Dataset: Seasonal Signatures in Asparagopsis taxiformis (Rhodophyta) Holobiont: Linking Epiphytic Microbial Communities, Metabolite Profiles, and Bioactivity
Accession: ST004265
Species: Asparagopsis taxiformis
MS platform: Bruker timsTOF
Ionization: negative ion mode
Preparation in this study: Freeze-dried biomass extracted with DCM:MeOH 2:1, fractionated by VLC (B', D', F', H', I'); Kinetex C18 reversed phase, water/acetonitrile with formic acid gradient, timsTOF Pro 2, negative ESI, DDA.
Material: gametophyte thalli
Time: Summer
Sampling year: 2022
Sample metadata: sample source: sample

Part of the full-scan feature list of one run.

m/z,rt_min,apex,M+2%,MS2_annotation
146.9936,0.42,2.9e4,-,
192.9547,0.42,2.6e4,-,
205.0358,0.42,2.5e4,-,
120.9700,0.42,1.6e4,-,
161.0458,0.42,1.2e4,-,
138.9225,0.42,8.9e3,-,
194.9520,0.42,8.0e3,-,
180.9145,0.42,6.7e3,-,
116.9831,0.46,1.0e5,-,
274.8229,0.46,9.5e4,-,
276.8208,0.46,9.2e4,-,
177.8698,0.46,8.0e4,-,
179.8679,0.46,3.8e4,-,
175.8718,0.46,3.8e4,-,
272.8246,0.46,3.6e4,-,
118.9987,0.46,3.3e4,-,
278.8188,0.46,2.8e4,-,
137.0094,0.46,2.1e4,-,
178.8444,0.46,1.4e4,-,
180.8423,0.46,1.4e4,-,
157.0143,0.46,1.0e4,-,
178.9756,0.46,8.0e3,-,
203.0202,0.46,4.4e3,-,
262.8389,0.49,2.9e5,-,
260.8411,0.49,1.5e5,-,
264.8369,0.49,1.4e5,-,
182.8253,0.49,1.3e5,-,
218.8892,0.49,8.7e4,-,
334.7263,0.49,8.5e4,-,
110.9759,0.49,7.3e4,-,
180.8273,0.49,6.8e4,-,
160.8433,0.49,6.7e4,-,
240.8734,0.49,6.6e4,-,
216.8915,0.49,6.4e4,-,
184.8232,0.49,6.3e4,-,
201.9911,0.49,5.8e4,-,
199.9931,0.49,5.8e4,-,
284.8233,0.49,5.5e4,-,
238.8761,0.49,4.8e4,-,
286.7397,0.49,4.5e4,-,
281.9177,0.49,4.3e4,-,
344.7629,0.49,3.4e4,-,
162.8413,0.49,3.4e4,-,
158.8454,0.49,3.4e4,-,
342.8289,0.49,3.4e4,-,
100.9882,0.49,3.2e4,-,
240.8334,0.49,3.1e4,-,
342.7651,0.49,3.1e4,-,
248.8150,0.49,2.9e4,-,
282.8255,0.49,2.9e4,-,
286.8215,0.49,2.8e4,-,
294.7627,0.49,2.7e4,-,
220.8867,0.49,2.6e4,-,
292.7649,0.49,2.4e4,-,
145.0145,0.49,2.3e4,-,
250.8129,0.49,2.3e4,-,
140.9194,0.49,2.1e4,-,
288.7380,0.49,2.0e4,-,
279.9194,0.49,2.0e4,-,
340.8312,0.49,1.9e4,-,
364.7492,0.49,1.9e4,-,
131.0716,0.49,1.9e4,-,
320.8003,0.49,1.8e4,-,
366.7473,0.49,1.8e4,-,
238.8354,0.49,1.6e4,-,
344.8270,0.49,1.6e4,-,
242.8710,0.49,1.6e4,-,
130.9988,0.49,1.5e4,-,
129.0195,0.49,1.5e4,-,
222.9075,0.49,1.3e4,-,
220.9094,0.49,1.3e4,-,
115.0038,0.49,1.2e4,-,
113.0244,0.49,1.1e4,-,
300.9394,0.49,1.1e4,-,
190.9174,0.49,1.0e4,-,
202.9756,0.49,1.0e4,-,
101.0245,0.49,9.4e3,-,
200.8667,0.49,9.4e3,-,
136.9246,0.49,9.3e3,-,
236.9041,0.49,9.2e3,-,
198.8686,0.49,9.1e3,-,
202.8983,0.49,8.8e3,-,
204.8962,0.49,8.3e3,-,
286.8981,0.49,8.3e3,-,
238.9023,0.49,8.2e3,-,
196.8889,0.49,7.8e3,-,
145.0509,0.49,7.5e3,-,
206.9120,0.49,6.9e3,-,
173.0095,0.49,6.8e3,-,
204.9142,0.49,6.8e3,-,
166.9176,0.49,6.3e3,-,
177.0044,0.49,5.8e3,-,
147.0301,0.49,5.2e3,-,
117.0194,0.49,5.0e3,-,
268.8957,0.49,4.5e3,-,
133.0148,0.49,4.4e3,-,
224.9060,0.49,4.4e3,-,
172.8433,0.52,3.3e6,49,
170.8452,0.52,1.6e6,-,
216.8333,0.52,7.4e5,-,
218.8314,0.52,6.8e5,-,
214.8353,0.52,3.6e5,-,
220.8296,0.52,3.1e5,-,
324.7547,0.52,1.9e5,-,
326.7526,0.52,1.9e5,-,
192.9914,0.52,1.5e5,34,
128.8935,0.52,1.1e5,-,
262.8219,0.52,8.2e4,-,
213.9641,0.52,7.9e4,-,
146.9493,0.52,7.9e4,-,
264.8196,0.52,7.8e4,-,
322.7568,0.52,6.7e4,-,
328.7237,0.52,6.5e4,-,
328.7506,0.52,6.2e4,-,
244.8284,0.52,6.0e4,-,
101.0973,0.52,5.6e4,-,
326.7259,0.52,5.5e4,-,
236.9408,0.52,5.2e4,-,
238.9390,0.52,5.1e4,-,
242.8307,0.52,4.3e4,-,
103.0039,0.52,3.9e4,-,
398.7102,0.52,3.6e4,-,
181.0542,0.52,3.3e4,-,
330.7215,0.52,3.2e4,-,
190.8985,0.52,3.1e4,-,
266.8181,0.52,3.1e4,-,
364.8131,0.52,3.0e4,-,
284.8998,0.52,3.0e4,-,
246.8256,0.52,2.9e4,-,
192.8962,0.52,2.7e4,-,
284.9273,0.52,2.7e4,-,
356.7187,0.52,2.5e4,-,
134.9936,0.52,2.4e4,-,
142.9174,0.52,2.4e4,-,
148.9464,0.52,2.4e4,-,
134.9858,0.52,2.3e4,-,
112.9879,0.52,2.2e4,-,
340.7504,0.52,2.2e4,-,
246.0626,0.52,2.1e4,-,
282.9023,0.52,2.1e4,-,
143.0351,0.52,2.1e4,-,
171.0666,0.52,2.1e4,-,
354.7208,0.52,2.0e4,-,
127.0039,0.52,2.0e4,-,
342.7486,0.52,2.0e4,-,
155.0715,0.52,1.9e4,-,
330.8471,0.52,1.8e4,-,
362.8150,0.52,1.7e4,-,
101.0610,0.52,1.6e4,-,
341.8447,0.52,1.6e4,-,
250.7543,0.52,1.6e4,-,
252.7520,0.52,1.6e4,-,
330.8114,0.52,1.5e4,-,
199.0616,0.52,1.5e4,-,
328.8498,0.52,1.4e4,-,
312.9222,0.52,1.4e4,-,
264.9363,0.52,1.2e4,-,
127.0402,0.52,1.2e4,-,
266.9339,0.52,1.2e4,-,
159.0301,0.52,1.1e4,-,
120.9108,0.52,1.1e4,-,
118.9131,0.52,1.1e4,-,
115.0403,0.52,1.1e4,-,
164.9200,0.52,1.1e4,-,
298.9416,0.52,1.1e4,-,
201.0045,0.52,1.1e4,-,
280.9316,0.52,1.1e4,-,
344.7449,0.52,1.0e4,-,
338.7517,0.52,9.7e3,-,
173.0459,0.52,9.6e3,-,
219.0512,0.52,9.6e3,-,
410.8011,0.52,9.4e3,-,
246.9255,0.52,9.3e3,-,
233.0671,0.52,8.7e3,-,
125.0245,0.52,8.4e3,-,
115.0764,0.52,8.3e3,-,
174.0411,0.52,8.2e3,-,
118.9541,0.52,8.1e3,-,
201.0407,0.52,7.8e3,-,
412.7999,0.52,7.7e3,-,
187.0252,0.52,7.5e3,-,
318.8024,0.52,7.0e3,-,
139.0049,0.52,6.9e3,-,
176.9366,0.52,6.8e3,-,
103.0403,0.52,6.3e3,-,
111.0090,0.52,6.0e3,-,
215.0929,0.52,5.3e3,-,
149.0094,0.52,5.2e3,-,
392.7493,0.52,5.0e3,-,
131.0352,0.52,4.8e3,-,
169.0145,0.52,4.6e3,-,
126.9052,0.55,3.9e6,-,
380.7146,0.55,1.0e6,-,
228.8136,0.55,2.7e4,-,
230.8114,0.55,2.5e4,-,
390.7512,0.55,9.8e3,-,
346.9274,0.55,8.8e3,-,
388.7529,0.55,6.2e3,-,
452.6678,0.55,5.3e3,-,
247.9795,0.58,3.8e4,-,
188.9057,0.58,2.6e4,-,
271.8445,0.58,2.2e4,-,
375.8919,0.58,1.3e4,-,
416.7831,0.58,8.8e3,-,
368.7972,0.58,7.9e3,-,
370.7948,0.58,7.6e3,-,
225.8563,0.58,5.4e3,-,
223.8581,0.58,5.0e3,-,
208.8295,0.58,4.9e3,-,
324.8072,0.58,4.4e3,-,
409.9493,0.61,2.2e4,-,
254.8179,0.61,2.1e4,-,
226.8307,0.61,1.2e4,-,
356.8445,0.64,1.9e4,-,
358.8426,0.64,1.0e4,-,
354.8466,0.64,9.4e3,-,
171.8994,0.71,4.9e3,-,
201.0257,0.73,4.5e3,-,
215.8492,0.76,1.3e5,-,
217.8471,0.76,6.3e4,-,
213.8512,0.76,6.2e4,-,
261.8379,0.78,1.4e4,-,
263.8354,0.80,1.4e4,-,
214.8939,0.83,2.1e4,-,
212.8963,0.83,1.4e4,-,
276.7998,0.85,1.3e5,-,
258.8439,0.89,1.1e5,-,
256.8460,0.89,5.3e4,-,
436.6495,0.89,1.8e4,-,
440.6455,0.89,8.0e3,-,
438.6501,0.91,2.2e4,-,
435.6528,0.91,1.3e4,-,
563.5545,0.95,8.9e3,-,
217.0035,0.98,3.8e4,-,
174.9927,1.00,5.7e3,-,
531.6301,1.69,4.6e3,-,
312.8233,2.70,1.3e4,-,
380.7143,2.72,1.8e5,-,
222.9154,3.32,4.3e3,-,
250.7540,3.77,8.9e3,-,
146.9493,3.79,1.4e4,-,
162.8412,3.80,4.3e3,-,
252.7521,3.82,8.8e3,-,
328.7237,3.87,9.2e3,-,
148.9464,3.87,5.4e3,-,
326.7258,3.89,7.7e3,-,
182.8252,3.89,5.6e3,-,
330.7212,3.89,4.7e3,-,
160.8432,3.94,8.7e3,-,
158.8452,3.98,4.6e3,-,
372.8234,4.03,9.5e3,-,
122.9677,4.40,4.3e3,-,
195.1029,4.52,4.2e3,-,
188.9397,4.56,9.3e3,-,
304.9323,4.70,3.6e4,-,
228.9323,4.70,5.3e3,-,
179.0352,4.72,1.6e4,-,
254.8491,4.78,1.0e4,-,
256.8470,4.79,5.0e3,-,
252.8511,4.79,4.8e3,-,
246.9256,4.81,7.7e3,-,
242.1768,4.81,5.9e3,-,
248.9234,4.83,7.8e3,-,
430.8290,4.96,8.4e4,-,
402.8341,5.07,4.1e4,-,
209.1550,5.11,4.8e3,-,
456.8912,5.13,8.8e3,-,
458.8892,5.13,8.3e3,-,
326.0890,5.14,5.1e3,-,
440.8653,5.16,6.6e3,-,
335.0523,5.18,2.4e4,-,
379.0420,5.18,1.7e4,-,
223.9355,5.18,5.3e3,-,
225.9337,5.18,5.1e3,-,
218.0828,5.25,8.0e3,-,
239.0782,5.29,1.7e4,-,
256.9587,5.30,5.7e3,-,
418.2004,5.41,4.9e4,5,
500.6846,5.43,1.1e4,-,
502.6828,5.43,8.4e3,-,
498.6863,5.43,7.9e3,-,
293.1765,5.48,1.1e5,-,
236.1058,5.48,3.9e4,-,
221.1549,5.48,2.0e4,-,
157.1237,5.48,9.6e3,-,
202.0512,5.52,2.3e4,-,C11H8NO3-
453.8450,5.52,4.5e3,-,
452.6628,5.58,9.3e3,-,
450.6655,5.58,6.9e3,-,
454.6611,5.58,6.0e3,-,
257.9429,5.58,4.4e3,-,
381.0210,5.58,4.2e3,-,
326.8341,5.63,5.6e3,-,
405.9802,5.65,1.7e4,-,
391.1516,5.66,9.2e3,-,
204.0669,5.68,5.7e3,-,
195.1395,5.72,6.1e3,-,
239.1291,5.72,4.4e3,-,
532.5719,5.74,1.8e4,-,
530.5739,5.74,1.6e4,-,
528.5757,5.74,8.8e3,-,
534.5697,5.74,6.8e3,-,
287.1439,5.77,4.7e3,-,
468.6579,5.79,2.4e4,63,
466.6599,5.79,1.6e4,-,
464.6620,5.79,4.6e3,-,
417.1309,5.81,9.4e3,-,
383.8391,5.83,4.4e3,-,
537.1729,5.85,6.2e3,-,
384.0320,5.90,7.7e3,-,
298.8619,5.92,8.3e3,-,
171.9571,5.92,7.3e3,-,
475.1368,5.92,4.2e3,-,
473.8714,5.93,5.7e3,-,
429.0945,5.93,4.2e3,-,
433.1264,5.95,5.3e3,-,
276.9377,5.95,4.4e3,-,
358.7568,5.99,6.7e3,-,
360.7548,6.01,1.8e4,-,
362.7527,6.01,1.6e4,-,
364.7506,6.01,5.6e3,-,
433.1628,6.01,5.3e3,-,
539.1525,6.01,4.7e3,-,
421.1624,6.03,6.0e3,-,
195.1394,6.07,5.3e4,-,
239.1294,6.07,1.6e4,-,C13H19O4-
171.1395,6.07,6.7e3,-,
405.1674,6.09,1.0e4,-,
373.1412,6.09,9.5e3,-,
618.6670,6.09,6.2e3,-,
620.6644,6.09,4.8e3,-,
531.8772,6.11,8.2e4,3,
277.1453,6.11,1.4e4,-,
218.9316,6.11,1.1e4,-,
288.9763,6.14,4.3e3,-,
259.1920,6.17,2.0e4,-,
206.1552,6.22,7.1e3,-,
327.9480,6.22,6.7e3,-,
503.8817,6.26,6.0e3,-,
235.1216,6.28,1.6e4,-,
326.9066,6.28,1.4e4,-,
221.1549,6.28,1.2e4,-,
324.9086,6.28,7.1e3,-,
328.9044,6.28,6.3e3,-,
292.1923,6.28,5.4e3,-,
223.0285,6.35,7.1e3,-,
479.1669,6.37,6.6e3,-,
345.1097,6.37,4.9e3,-,
232.0441,6.39,1.5e4,-,
280.8280,6.43,4.4e3,-,
455.0826,6.45,1.5e4,97,
431.1464,6.45,7.2e3,-,
463.1719,6.45,6.6e3,-,
223.1343,6.47,3.9e4,-,C13H19O3-
579.6538,6.47,9.4e3,-,
423.0567,6.47,6.2e3,-,
577.6566,6.47,5.9e3,-,
425.0545,6.47,5.5e3,-,
581.6518,6.47,5.0e3,-,
403.1513,6.50,8.7e4,4,
435.1776,6.50,3.9e4,4,
762.5060,6.50,3.6e4,89,
522.7454,6.50,3.1e4,46,
760.5083,6.50,2.7e4,-,
520.7473,6.50,2.5e4,-,
362.9103,6.50,2.0e4,-,
602.6712,6.50,1.6e4,-,
766.5020,6.50,1.6e4,-,
360.9123,6.50,1.5e4,-,
604.6694,6.50,1.3e4,-,
334.8157,6.50,1.0e4,-,
428.8030,6.50,9.8e3,-,
600.6736,6.50,9.5e3,-,
758.5110,6.50,9.3e3,-,
586.6402,6.50,8.4e3,-,
518.7492,6.50,8.1e3,-,
336.8131,6.50,7.1e3,-,
277.1847,6.50,6.6e3,-,
588.6379,6.50,5.9e3,-,
424.8074,6.50,5.6e3,-,
584.6426,6.50,5.3e3,-,
332.8178,6.50,5.1e3,-,
442.8359,6.50,4.7e3,-,
364.9078,6.50,4.6e3,-,
606.6669,6.50,4.5e3,-,
506.7309,6.50,4.4e3,-,
768.5002,6.50,4.3e3,-,
494.7504,6.50,4.3e3,-,
680.5822,6.50,4.2e3,-,
218.9303,6.54,1.8e4,-,
220.9282,6.54,1.8e4,-,
426.8050,6.54,1.1e4,-,
566.6950,6.54,7.2e3,-,
216.8333,6.54,6.5e3,-,
806.4550,6.54,5.7e3,-,
508.7297,6.54,5.7e3,-,
564.6972,6.54,5.6e3,-,
808.4532,6.54,5.3e3,-,
568.6938,6.54,5.0e3,-,
370.8152,6.54,4.8e3,-,
